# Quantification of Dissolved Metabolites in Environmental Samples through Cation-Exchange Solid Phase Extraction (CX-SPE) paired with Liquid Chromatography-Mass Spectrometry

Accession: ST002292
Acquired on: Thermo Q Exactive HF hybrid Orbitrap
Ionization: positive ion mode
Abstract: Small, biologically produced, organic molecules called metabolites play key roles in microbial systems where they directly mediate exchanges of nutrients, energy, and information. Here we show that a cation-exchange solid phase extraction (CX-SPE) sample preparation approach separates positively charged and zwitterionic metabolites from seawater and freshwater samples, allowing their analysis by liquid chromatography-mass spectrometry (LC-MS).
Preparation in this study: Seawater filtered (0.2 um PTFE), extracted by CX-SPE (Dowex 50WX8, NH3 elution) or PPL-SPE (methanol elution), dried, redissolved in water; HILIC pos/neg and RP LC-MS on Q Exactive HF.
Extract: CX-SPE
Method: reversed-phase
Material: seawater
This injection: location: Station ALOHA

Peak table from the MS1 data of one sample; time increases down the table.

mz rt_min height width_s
234.170 6.50 8.4e4 3
251.070 6.50 1.9e5 3
171.138 6.50 9.1e4 3
263.128 6.50 8.1e4 6
188.563 6.51 4.1e5 4
356.186 6.51 1.9e5 10
151.075 6.51 1.4e5 5
254.081 6.51 2.4e5 3
261.149 6.52 1.3e5 3
345.227 6.52 1.0e5 3
232.097 6.52 3.7e5 3
438.083 6.52 1.1e5 13
189.091 6.53 5.2e5 3
271.097 6.53 4.1e5 3
253.086 6.53 3.3e5 3
161.096 6.53 9.8e4 7
169.122 6.53 8.8e4 6
163.562 6.53 8.2e4 2
216.565 6.54 9.9e4 3
145.065 6.54 1.1e5 4
190.123 6.55 8.8e4 6
273.058 6.56 4.3e5 3
216.138 6.56 1.6e5 4
254.118 6.56 1.2e5 3
209.100 6.58 3.6e5 4
300.196 6.58 2.8e5 4
387.053 6.58 1.1e5 2
244.133 6.59 1.8e5 5
204.102 6.59 9.6e4 3
272.165 6.61 2.5e5 3
210.205 6.63 9.4e4 54
230.085 6.63 1.8e5 3
285.112 6.63 8.7e4 3
124.041 6.64 1.2e5 12
300.205 6.64 1.1e5 2
167.107 6.65 2.6e5 5
193.086 6.66 2.0e5 4
395.095 6.66 8.9e4 2
178.123 6.67 2.9e5 4
253.050 6.67 1.9e5 3
271.060 6.67 1.6e5 2
245.117 6.67 1.1e5 4
216.547 6.68 1.7e5 2
176.107 6.69 3.7e5 4
205.086 6.69 3.0e5 4
223.097 6.69 8.2e4 4
253.086 6.70 9.5e4 4
203.070 6.71 1.0e5 7
234.113 6.72 2.7e5 3
225.091 6.72 1.8e5 3
274.090 6.72 1.7e5 3
195.533 6.72 2.9e5 3
158.154 6.72 2.8e5 6
280.097 6.72 1.8e5 3
305.207 6.72 1.1e5 49
271.075 6.73 1.7e5 5
231.102 6.74 2.4e5 3
273.089 6.74 1.5e5 3
171.138 6.75 8.9e4 3
153.127 6.75 8.4e4 4
278.212 6.76 1.0e5 7
217.086 6.76 8.2e4 3
222.091 6.76 1.2e5 3
124.041 6.77 1.3e5 16
219.138 6.78 2.9e5 4
188.071 6.78 2.2e5 3
235.097 6.79 2.2e5 4
220.097 6.79 9.0e4 3
192.138 6.80 1.6e5 5
276.102 6.80 1.1e5 4
248.165 6.80 9.6e4 4
188.563 6.80 3.9e5 7
190.123 6.80 1.4e5 7
259.079 6.80 1.2e5 3
235.181 6.80 1.0e5 3
304.137 6.80 8.4e4 4
187.126 6.82 2.6e5 124
221.081 6.82 1.0e5 4
288.123 6.82 9.9e4 3
254.175 6.82 2.8e5 3
270.116 6.82 2.7e5 3
298.147 6.82 2.6e5 3
253.089 6.82 2.4e5 3
299.233 6.82 2.1e5 3
259.133 6.82 1.7e5 3
271.202 6.82 1.7e5 3
275.071 6.82 9.0e4 3
336.160 6.84 8.5e4 10
447.347 6.84 8.0e4 2
189.091 6.85 3.4e5 4
231.102 6.85 1.7e5 5
193.086 6.85 1.3e5 3
188.563 6.86 3.8e5 5
312.196 6.86 8.3e4 15
135.096 6.87 1.1e5 2
195.118 6.88 1.2e5 3
281.157 6.88 9.5e4 4
253.144 6.88 9.0e4 4
273.089 6.88 1.4e5 3
134.090 6.89 3.4e5 3
135.097 6.89 1.6e5 2
302.186 6.89 1.1e5 2
133.084 6.89 1.9e5 3
301.179 6.89 1.5e5 3
211.596 6.89 9.3e4 3
225.196 6.90 4.4e5 9
191.107 6.90 2.4e5 4
394.202 6.90 8.6e4 8
230.085 6.90 1.4e5 4
295.173 6.90 1.3e5 3
230.096 6.90 1.1e5 3
299.160 6.90 7.8e4 2
219.138 6.91 2.5e5 4
196.059 6.91 1.4e5 3
250.609 6.91 1.0e5 3
230.154 6.92 1.5e5 5
215.107 6.92 8.6e4 6
188.563 6.93 3.9e5 3
284.186 6.93 1.7e5 3
300.196 6.93 1.5e5 4
259.133 6.93 3.3e5 3
105.034 6.93 1.1e5 4
263.164 6.93 1.0e5 4
261.110 6.94 4.9e5 3
126.092 6.94 1.0e5 4
181.122 6.95 3.7e5 5
234.185 6.95 1.6e5 4
221.162 6.95 8.9e4 4
227.128 6.96 2.0e5 3
272.186 6.96 1.0e5 3
226.180 6.96 1.3e5 4
250.144 6.96 1.0e5 3
184.133 6.96 9.4e4 71
234.112 6.96 9.0e4 4
456.317 6.96 7.8e4 7
249.149 6.97 1.2e5 4
138.128 6.97 8.2e4 3
246.243 6.97 7.8e4 10
175.075 6.97 3.5e5 4
165.091 6.99 1.5e5 4
124.041 6.99 1.3e5 16
188.563 7.00 4.0e5 4
235.097 7.01 1.2e5 3
130.533 7.01 1.0e5 64
94.546 7.02 1.1e5 54
277.180 7.02 9.9e4 4
302.139 7.02 1.6e5 3
203.107 7.03 2.1e5 5
300.196 7.03 1.5e5 3
175.112 7.04 8.8e4 4
394.111 7.05 1.0e5 4
273.112 7.05 1.0e5 8
105.034 7.05 1.0e5 4
189.091 7.06 5.0e5 3
209.100 7.06 4.9e5 4
284.186 7.06 4.7e5 3
438.083 7.06 3.2e5 10
205.122 7.06 2.6e5 4
187.112 7.06 1.2e5 3
291.069 7.06 1.0e5 3
109.102 7.07 8.9e4 6
207.102 7.08 1.7e5 3
303.069 7.08 1.6e5 3
155.107 7.08 9.1e4 4
173.096 7.08 8.5e4 3
277.144 7.08 7.9e4 6
230.096 7.08 1.5e5 2
265.126 7.08 1.3e5 3
348.127 7.08 1.2e5 3
249.149 7.08 1.1e5 7
241.141 7.09 1.5e5 3
299.160 7.09 8.1e4 2
297.151 7.09 8.0e4 2
219.102 7.09 3.1e5 8
157.122 7.09 2.0e5 3
229.068 7.09 1.7e5 3
227.070 7.09 1.3e5 3
428.117 7.10 2.7e5 3
490.064 7.10 1.6e5 3
195.048 7.10 8.3e4 3
393.079 7.11 1.6e5 3
213.131 7.11 1.5e5 6
223.115 7.11 1.0e5 4
305.139 7.12 1.4e5 4
299.092 7.12 1.1e5 11
103.038 7.13 1.0e5 46
219.138 7.14 2.0e5 3
188.563 7.15 4.0e5 9
233.154 7.15 1.4e5 4
282.207 7.15 1.3e5 4
260.113 7.15 1.2e5 79
352.067 7.17 8.3e4 3
273.089 7.17 1.2e5 3
218.154 7.17 8.9e4 2
177.091 7.18 2.0e5 6
178.123 7.19 2.0e5 3
278.118 7.19 1.7e5 3
221.154 7.20 1.7e5 3
221.117 7.20 9.9e4 4
175.112 7.20 9.1e4 5
203.107 7.20 4.4e5 3
256.046 7.20 1.6e5 24
260.128 7.20 1.2e5 3
226.144 7.20 8.1e4 3
233.111 7.21 2.1e5 29
186.091 7.21 1.4e5 3
188.543 7.21 9.8e4 3
380.186 7.21 8.8e4 3
124.041 7.21 1.3e5 10
336.159 7.22 2.2e5 9
190.123 7.22 1.4e5 4
211.079 7.22 3.5e5 4
135.117 7.22 1.1e5 3
228.105 7.22 1.1e5 5
275.164 7.22 8.3e4 9
217.144 7.23 4.5e5 3
189.589 7.23 2.0e5 3
199.133 7.23 2.0e5 3
337.144 7.23 2.0e5 3
153.127 7.23 1.8e5 3
256.137 7.23 1.1e5 3
296.117 7.23 9.7e4 3
249.091 7.23 8.2e4 3
227.070 7.23 3.9e5 3
230.175 7.23 3.7e5 3
169.075 7.23 2.7e5 3
165.127 7.23 2.7e5 4
194.552 7.23 1.9e5 3
275.233 7.23 8.2e4 3
244.170 7.24 2.3e5 6
502.100 7.24 1.4e5 3
260.165 7.24 1.1e5 6
198.565 7.24 1.1e5 4
543.127 7.24 9.3e4 2
235.097 7.25 4.3e5 3
518.095 7.25 4.3e5 3
461.103 7.25 2.2e5 2
393.116 7.25 1.2e5 2
237.089 7.25 1.1e5 3
450.174 7.25 2.0e5 3
364.191 7.25 1.8e5 9
193.086 7.25 1.2e5 3
261.185 7.25 1.0e5 3
271.079 7.26 1.6e5 3
309.112 7.26 1.5e5 3
110.522 7.27 4.8e5 220
277.180 7.28 1.8e5 4
186.556 7.28 1.6e5 6
199.566 7.28 1.1e5 46
204.138 7.28 8.6e4 5
322.238 7.29 8.1e4 3
225.094 7.29 2.0e5 4
253.086 7.30 9.2e4 4
217.086 7.30 8.1e4 7
188.563 7.30 4.1e5 6
210.091 7.30 3.7e5 3
319.154 7.30 1.8e5 3
235.115 7.31 2.5e5 5
237.094 7.32 1.3e5 3
196.017 7.33 3.4e5 138
239.016 7.33 2.2e5 3
281.081 7.33 1.6e5 3
299.092 7.33 9.3e4 8
257.027 7.34 4.5e5 3
320.132 7.34 1.1e5 3
223.064 7.34 1.1e5 3
320.165 7.34 1.2e5 12
244.133 7.34 9.6e4 6
272.165 7.34 9.4e4 3
103.032 7.35 2.1e5 127
312.196 7.35 1.6e5 11
227.107 7.35 2.5e5 4
139.112 7.35 1.1e5 3
161.096 7.35 8.3e4 17
177.091 7.36 3.9e5 4
157.122 7.36 8.3e4 5
188.563 7.36 3.3e5 4
220.079 7.37 1.2e5 36
102.533 7.37 3.7e5 155
269.081 7.38 4.2e5 3
229.086 7.38 2.3e5 9
189.091 7.39 4.4e5 4
215.557 7.39 3.2e5 3
245.117 7.39 2.2e5 4
188.563 7.40 4.0e5 2
376.155 7.40 2.0e5 3
207.102 7.40 1.3e5 11
191.107 7.40 3.6e5 4
393.116 7.40 1.1e5 3
216.196 7.41 8.0e4 6
109.522 7.44 1.3e5 100
277.155 7.45 2.8e5 3
249.185 7.45 2.2e5 3
291.159 7.45 1.5e5 3
142.034 7.45 1.4e5 114
313.144 7.45 1.0e5 3
264.160 7.46 2.8e5 3
298.144 7.46 1.2e5 3
260.165 7.46 9.0e4 4
422.196 7.46 8.4e4 7
247.538 7.46 1.4e5 2
271.097 7.47 1.7e5 3
350.175 7.47 1.7e5 7
237.094 7.47 2.4e5 3
200.008 7.47 1.6e5 120
205.573 7.47 7.9e4 5
232.170 7.48 3.1e5 3
490.099 7.48 8.2e4 3
295.173 7.48 1.3e5 4
231.076 7.48 8.7e4 3
95.044 7.49 1.3e5 93
110.521 7.49 1.1e5 186
223.097 7.49 1.7e5 3
183.078 7.49 1.1e5 3
283.097 7.49 1.0e5 4
181.122 7.50 3.2e5 4
281.117 7.50 1.0e5 3
162.565 7.50 9.4e4 3
209.063 7.50 8.3e4 4
289.144 7.50 1.8e5 5
299.128 7.50 1.8e5 3
271.133 7.50 1.6e5 3
271.079 7.50 1.2e5 3
218.152 7.51 4.1e5 3
179.102 7.51 2.7e5 3
197.167 7.51 1.8e5 3
165.068 7.51 1.1e5 85
216.159 7.51 8.4e4 4
295.274 7.51 8.1e4 3
391.332 7.51 4.5e5 3
215.146 7.51 2.6e5 7
259.178 7.51 2.6e5 3
181.068 7.51 1.5e5 3
166.065 7.51 1.1e5 124
199.615 7.51 1.0e5 3
140.021 7.52 3.9e5 130
111.541 7.52 2.7e5 27
123.046 7.52 1.8e5 74
115.016 7.52 1.0e5 58
222.491 7.52 9.7e4 4
116.015 7.52 8.2e4 26
168.010 7.52 7.8e4 163
169.009 7.52 7.8e4 166
143.011 7.52 2.3e5 137
269.157 7.52 1.9e5 3
278.175 7.52 1.2e5 7
232.578 7.52 9.3e4 3
286.157 7.53 2.4e5 3
261.185 7.53 2.2e5 3
159.080 7.53 1.2e5 6
173.096 7.54 2.2e5 4
181.090 7.55 1.3e5 35
169.562 7.55 1.2e5 3
217.086 7.55 1.2e5 3
235.075 7.55 8.8e4 7
384.181 7.55 2.0e5 5
306.206 7.55 1.2e5 5
238.180 7.55 9.4e4 3
188.563 7.56 4.4e5 10
190.123 7.56 3.4e5 3
331.133 7.56 3.1e5 5
263.164 7.56 1.3e5 4
219.138 7.56 1.5e5 3
188.563 7.57 4.2e5 2
257.117 7.57 1.8e5 5
439.121 7.58 2.7e5 2
199.075 7.58 1.5e5 3
409.111 7.58 1.1e5 3
177.127 7.59 2.8e5 4
303.123 7.59 2.8e5 3
282.207 7.59 1.8e5 3
216.565 7.59 1.2e5 3
319.154 7.59 1.0e5 5
196.052 7.60 1.6e5 2
299.091 7.60 8.2e4 6
221.117 7.60 8.0e4 8
172.170 7.61 1.4e5 4
124.041 7.61 1.3e5 20
143.060 7.61 9.2e4 22
225.094 7.61 3.8e5 3
188.563 7.61 3.7e5 3
193.564 7.61 9.6e4 3
189.127 7.62 1.1e5 5
268.064 7.62 9.4e4 10
270.152 7.62 9.2e4 3
221.154 7.62 2.3e5 3
232.170 7.63 2.6e5 4
229.122 7.64 1.6e5 5
359.095 7.64 9.0e4 2
246.243 7.65 4.1e5 22
227.070 7.65 9.3e4 4
271.133 7.65 1.5e5 11
241.086 7.65 1.5e5 4
281.117 7.65 1.2e5 3
124.544 7.67 2.6e5 74
233.154 7.67 2.3e5 3
114.017 7.67 1.8e5 60
255.156 7.67 1.2e5 2
256.133 7.67 8.0e4 3
214.180 7.67 1.4e5 24
